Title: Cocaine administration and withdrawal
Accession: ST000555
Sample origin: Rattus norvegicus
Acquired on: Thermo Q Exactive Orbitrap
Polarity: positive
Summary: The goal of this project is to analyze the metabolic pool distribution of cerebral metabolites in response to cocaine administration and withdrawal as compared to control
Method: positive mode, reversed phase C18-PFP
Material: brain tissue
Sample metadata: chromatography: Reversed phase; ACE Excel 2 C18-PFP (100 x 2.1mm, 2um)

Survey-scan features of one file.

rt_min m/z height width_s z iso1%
3.35 925.6 4.7e4 3 1 49
3.35 175.1 4.1e4 17 - -
3.35 903.0 3.7e4 3 - -
3.35 343.2 3.7e4 3 - -
3.35 814.4 3.4e4 4 - -
3.35 707.2 4.2e4 3 - -
3.36 839.0 7.7e4 2 - -
3.36 788.8 6.9e4 3 1 40
3.36 859.6 6.7e4 3 - -
3.37 839.7 8.5e4 2 - -
3.37 948.4 8.2e4 3 1 71
3.37 841.0 4.2e4 2 - -
3.37 645.2 7.5e4 3 - -
3.37 874.3 3.8e4 5 - -
3.37 971.6 3.5e4 4 - -
3.37 656.3 3.1e4 4 - -
3.38 292.2 4.4e4 2 - -
3.38 826.5 3.5e4 2 1 76
3.39 817.7 1.5e5 3 - -
3.39 184.2 1.3e5 2 - -
3.39 816.9 1.3e5 4 - -
3.39 760.7 1.3e5 2 1 21
3.39 874.7 6.7e4 4 - -
3.39 756.7 4.0e4 2 - -
3.39 244.2 3.7e4 2 - -
3.40 791.1 5.7e4 4 - -
3.40 777.8 4.5e4 2 - -
3.40 844.6 4.4e4 1 - -
3.40 881.5 4.1e4 7 - -
3.40 981.3 3.2e4 5 - -
3.40 263.9 7.7e4 2 - -
3.40 377.2 6.9e4 2 - -
3.40 739.4 6.2e4 3 - -
3.40 355.2 6.0e4 2 - -
3.40 346.2 3.4e4 2 - -
3.40 982.8 3.1e4 6 - -
3.41 247.2 9.9e4 2 - -
3.41 372.3 5.5e4 2 - -
3.41 221.1 4.5e4 5 - -
3.41 898.7 3.8e4 5 - -
3.41 277.2 3.6e4 2 - -
3.41 740.1 3.3e4 6 - -
3.41 644.5 3.2e4 3 - -
3.42 469.3 8.2e4 3 - -
3.42 962.1 3.6e4 2 - -
3.42 986.2 3.5e4 2 - -
3.42 898.2 3.2e4 6 1 72
3.42 195.1 8.6e4 25 - -
3.42 701.8 3.0e4 6 - -
3.43 918.6 6.3e4 4 1 48
3.43 208.1 5.9e4 3 - -
3.43 892.0 4.9e4 2 - -
3.43 939.6 4.8e4 7 - -
3.43 885.4 4.8e4 2 1 69
3.43 258.2 4.4e4 4 - -
3.43 923.1 3.8e4 4 - -
3.43 934.6 3.6e4 4 - -
3.44 877.1 5.7e4 4 - -
3.44 708.2 4.1e4 2 - -
3.44 581.1 3.7e4 5 - -
3.44 872.9 4.1e4 6 - -
3.45 166.2 1.3e5 3 - -
3.45 885.0 4.7e4 7 - -
3.45 326.8 4.3e4 2 - -
3.45 329.8 4.2e4 7 - -
3.45 747.9 3.3e4 4 - -
3.45 544.5 3.3e4 2 - -
3.45 318.2 3.2e4 2 - -
3.45 338.2 3.2e4 4 - -
3.45 781.0 3.1e4 4 - -
3.46 446.9 1.1e5 3 - -
3.46 309.8 8.9e4 1 - -
3.46 448.2 7.5e4 4 - -
3.46 846.0 6.5e4 4 - -
3.46 765.0 6.5e4 3 - -
3.46 310.9 5.4e4 2 - -
3.46 426.3 4.9e4 3 - -
3.46 242.2 4.4e4 3 - -
3.46 903.2 4.4e4 2 - -
3.46 352.2 4.2e4 2 - -
3.46 936.0 3.8e4 2 - -
3.46 565.1 3.7e4 3 - -
3.46 682.8 3.5e4 3 - -
3.46 849.4 9.1e4 2 - -
3.46 313.1 7.7e4 3 - -
3.46 604.7 7.5e4 2 - -
3.46 311.9 7.4e4 4 - -
3.46 759.6 7.1e4 2 - -
3.46 423.2 7.0e4 3 - -
3.46 726.4 6.4e4 2 1 68
3.46 610.8 5.9e4 2 1 61
3.46 450.8 5.1e4 3 - -
3.46 689.3 4.5e4 2 1 60
3.46 735.2 4.5e4 4 - -
3.46 683.6 4.2e4 6 - -
3.46 725.3 4.1e4 3 - -
3.46 89.3 4.1e4 19 - -
3.46 445.2 3.9e4 3 - -
3.46 741.0 3.9e4 5 - -
3.46 751.5 3.7e4 5 - -
